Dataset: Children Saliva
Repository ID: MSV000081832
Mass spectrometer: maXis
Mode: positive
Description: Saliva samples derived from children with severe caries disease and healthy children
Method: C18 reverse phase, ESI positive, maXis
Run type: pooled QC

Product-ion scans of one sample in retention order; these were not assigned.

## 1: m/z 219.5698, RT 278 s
strong (>30%): 127.9768 197.9981 179.1366 213.1207 170.1163 188.0132
medium (5-30%): 184.1033 175.0386

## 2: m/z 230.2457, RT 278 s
strong (>30%): 230.2437 199.0555 208.0593
medium (5-30%): 210.7647

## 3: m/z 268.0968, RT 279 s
strong (>30%): 268.0944
medium (5-30%): 184.1109 240.0843 156.9651 196.1068
weak (<5%): 187.1165

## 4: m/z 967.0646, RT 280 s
strong (>30%): 922.0093
medium (5-30%): 923.0156 790.0201 677.9667 513.8675 585.9621 452.9322 291.9375 669.0181 337.9797

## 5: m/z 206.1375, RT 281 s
strong (>30%): 206.1362
medium (5-30%): 190.0912 188.1271 188.9817 95.0525

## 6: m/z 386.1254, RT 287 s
strong (>30%): 386.1286
medium (5-30%): 231.1219 110.1098 205.0439 282.0432 371.3130 156.0117 229.1143 362.0137 293.0622

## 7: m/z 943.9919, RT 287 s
strong (>30%): 944.0040
medium (5-30%): 714.9072 394.9167 197.0620 846.7603 429.1642 778.0902 901.1447 595.8601 874.4150

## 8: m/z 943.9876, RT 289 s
strong (>30%): 943.9802 414.4102
medium (5-30%): 899.0122 267.1565 319.2249 833.7539 941.9659 659.8185 688.8190 580.9301

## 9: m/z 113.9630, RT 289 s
strong (>30%): 113.9642 114.0937
medium (5-30%): 114.2852

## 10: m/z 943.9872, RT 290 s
strong (>30%): 818.9251 626.2598 227.0522 905.9294 321.1394 910.6243 831.6396 722.5606 463.1051 677.9434

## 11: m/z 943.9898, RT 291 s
strong (>30%): 943.9871
medium (5-30%): 640.7444 140.0662 585.7853 453.0496 789.7039 668.0380 881.8928 433.0118 792.6926

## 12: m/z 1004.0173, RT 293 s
strong (>30%): 943.9895
medium (5-30%): 310.0117 844.8790 944.9921 822.7341 364.8105 816.8461 385.0550 567.8112 808.0156

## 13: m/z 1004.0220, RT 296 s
strong (>30%): 943.9999
medium (5-30%): 931.8100 967.7109 646.9785 586.7230 137.0804 424.7542 260.8068 671.3010 256.1175

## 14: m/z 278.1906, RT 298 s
strong (>30%): 278.1878
medium (5-30%): 91.0506 233.1250 273.9710

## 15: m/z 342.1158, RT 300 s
strong (>30%): 268.0957
medium (5-30%): 184.1102 269.0968 212.1068 296.0341 342.1139 280.0637
weak (<5%): 328.0992 333.1127 286.1034

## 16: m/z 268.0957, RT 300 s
strong (>30%): 268.0961
medium (5-30%): 212.1053 184.1109
weak (<5%): 213.1089 185.1134 240.1034 196.1161

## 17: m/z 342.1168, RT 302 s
strong (>30%): 268.1037 325.2672 328.1158 280.0662
medium (5-30%): 212.1036 333.1167 325.1923 100.0072 109.0370 324.2302

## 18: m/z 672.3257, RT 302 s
strong (>30%): 268.0964 314.1393
medium (5-30%): 269.1035 286.1044 336.1202 315.1436
weak (<5%): 603.3404 316.1380 389.0616 609.9993

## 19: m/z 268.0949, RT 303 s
strong (>30%): 268.0965
medium (5-30%): 212.1071 184.1144 229.1604
weak (<5%): 250.9680 221.1348

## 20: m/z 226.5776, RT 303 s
strong (>30%): 214.0518 205.0475 206.0601 204.9677 150.0943 207.9803 209.1351 145.0042 143.9383
medium (5-30%): 199.0947

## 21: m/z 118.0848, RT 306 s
strong (>30%): 118.0848
medium (5-30%): 76.9276

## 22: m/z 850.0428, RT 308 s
strong (>30%): 807.9977 850.0435 808.0398 747.6483 709.6846 338.9205 363.9940
medium (5-30%): 667.0388 672.0281 772.0952

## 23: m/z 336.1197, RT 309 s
strong (>30%): 336.1171
medium (5-30%): 85.0999 124.0424 309.0923 137.0870 263.2388
weak (<5%): 334.2444 278.2092

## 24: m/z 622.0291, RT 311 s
strong (>30%): 622.0321
medium (5-30%): 289.9444 554.0178 367.7568
weak (<5%): 367.2694 393.9621 313.9139 227.9198 604.1494 337.1165

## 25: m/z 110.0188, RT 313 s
strong (>30%): 87.0046 110.0189 99.0139 88.0267 77.9980
medium (5-30%): 96.0111

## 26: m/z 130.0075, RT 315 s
strong (>30%): 88.9757

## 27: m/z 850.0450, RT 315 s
strong (>30%): 808.0179 850.0403
medium (5-30%): 436.9745 566.1271 339.9488 543.9537 299.1901 342.9375 343.9399 417.1025

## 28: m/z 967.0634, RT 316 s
strong (>30%): 922.0127
medium (5-30%): 923.0187 677.9691 431.9499 295.2258 649.7343 760.9485 213.9554
weak (<5%): 557.7946 738.9431

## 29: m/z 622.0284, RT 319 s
strong (>30%): 622.0284
medium (5-30%): 539.9947 475.9799 290.9247 289.9444 558.0161 311.9437 269.9332 412.7688 313.2052

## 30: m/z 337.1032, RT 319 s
strong (>30%): 337.1034
weak (<5%): 314.9295 313.2148 254.9782 321.3062 283.1005 223.1129 189.0365 298.0302 290.1226

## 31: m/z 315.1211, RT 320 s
strong (>30%): 149.0600
medium (5-30%): 268.0928 237.0005 241.0638 150.0626

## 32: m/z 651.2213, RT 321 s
strong (>30%): 337.1039 336.1202
medium (5-30%): 338.1117 500.9769 574.0647 482.1275 408.0534 516.0682 336.0838 471.1218

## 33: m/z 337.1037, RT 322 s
strong (>30%): 337.1021
weak (<5%): 295.1955 249.8681 258.9775 80.9479 255.0550 335.2535 154.9652 259.8929 319.2863

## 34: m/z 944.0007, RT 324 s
strong (>30%): 944.0004
medium (5-30%): 327.1617 832.4418 613.9829 471.0229 725.6117 710.7415 582.6702 694.1525 472.8547

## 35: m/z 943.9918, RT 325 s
strong (>30%): 943.9924
medium (5-30%): 554.7509 229.1162 131.9813 298.9360 531.1675 797.4348 882.4984 550.7621 140.0527

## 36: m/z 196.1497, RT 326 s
strong (>30%): 196.1497 173.1342
medium (5-30%): 177.0250 91.0567 153.1061 155.1217
weak (<5%): 102.0137

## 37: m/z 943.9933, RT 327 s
strong (>30%): 943.9881 170.0740
medium (5-30%): 877.0503 207.1343 406.6913 423.2823 699.1042 378.8416 329.8872 415.0950

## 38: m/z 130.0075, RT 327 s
strong (>30%): 130.0098 99.5117

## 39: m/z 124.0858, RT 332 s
strong (>30%): 124.0859
medium (5-30%): 113.9654

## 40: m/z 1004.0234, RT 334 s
strong (>30%): 943.9908
medium (5-30%): 834.0050 688.9460 690.7892 796.9895 933.2761 547.1385 647.6761 451.0025 950.0466

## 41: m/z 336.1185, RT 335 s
strong (>30%): 336.1212 313.2012
medium (5-30%): 307.9554 299.2538 199.9894 252.9156 228.0117 210.8282 311.9906 246.0419

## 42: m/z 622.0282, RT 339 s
strong (>30%): 622.0262
medium (5-30%): 289.9427 540.0043 558.0168 411.9862 396.6962 455.9792 269.9329 251.1705
weak (<5%): 367.2874

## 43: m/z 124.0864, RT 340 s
strong (>30%): 124.0845
medium (5-30%): 98.0593

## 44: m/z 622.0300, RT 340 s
strong (>30%): 622.0293
medium (5-30%): 540.0047 269.9322 210.9128 619.1156 347.9583 254.9297 326.7769
weak (<5%): 427.7930 274.9356

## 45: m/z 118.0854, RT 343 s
strong (>30%): 118.0868
medium (5-30%): 101.0246

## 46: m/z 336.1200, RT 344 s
strong (>30%): 336.1199 140.0422
medium (5-30%): 125.0033 269.8630 331.2156 313.2050 272.8932

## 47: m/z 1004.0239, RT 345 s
strong (>30%): 943.9848
medium (5-30%): 231.0763 562.8749 944.0496 876.1579 619.8475 976.9199 716.4671 980.0686 945.0122

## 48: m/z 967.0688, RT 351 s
strong (>30%): 922.0140
medium (5-30%): 923.0295 362.2152 320.9182 903.9614 271.1536 921.8906 182.9769 571.0302 565.9548

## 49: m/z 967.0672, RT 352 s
strong (>30%): 922.0002 922.9996
medium (5-30%): 789.9799 790.0149 423.1217 253.1001 932.4276 362.9262 462.8380 925.0573

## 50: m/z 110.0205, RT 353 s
strong (>30%): 110.0207 99.0109 99.9475

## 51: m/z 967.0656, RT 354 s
strong (>30%): 922.0064
medium (5-30%): 247.8281 451.9632 452.7684 924.0052 497.1351 923.0110 212.0296 599.1940 488.0056

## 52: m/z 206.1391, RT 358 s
strong (>30%): 206.1429
medium (5-30%): 163.0524

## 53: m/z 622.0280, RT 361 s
strong (>30%): 622.0345
medium (5-30%): 482.4782 484.7847 304.9620 395.9691 413.9673 332.9443 520.1981 273.1194 393.9893

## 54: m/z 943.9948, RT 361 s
strong (>30%): 943.9889
medium (5-30%): 728.9284 813.1666 412.9625 544.3008 782.9008 865.1340 538.8062 884.0240 705.6416

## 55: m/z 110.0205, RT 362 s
strong (>30%): 77.9952 87.0064 88.0205

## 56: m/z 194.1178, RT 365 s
strong (>30%): 194.1152
medium (5-30%): 135.0686 154.9633 153.9460
weak (<5%): 166.1806

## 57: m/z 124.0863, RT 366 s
strong (>30%): 124.0884
medium (5-30%): 123.9728 124.0334
weak (<5%): 124.2638

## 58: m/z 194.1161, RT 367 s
strong (>30%): 194.1155 135.0776 168.9514 84.9588
medium (5-30%): 153.0658 135.0442 154.9777 153.8105 135.1663

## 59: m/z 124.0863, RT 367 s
strong (>30%): 124.0850
medium (5-30%): 99.9458 113.9614

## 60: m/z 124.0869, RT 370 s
strong (>30%): 124.0868
medium (5-30%): 101.5251
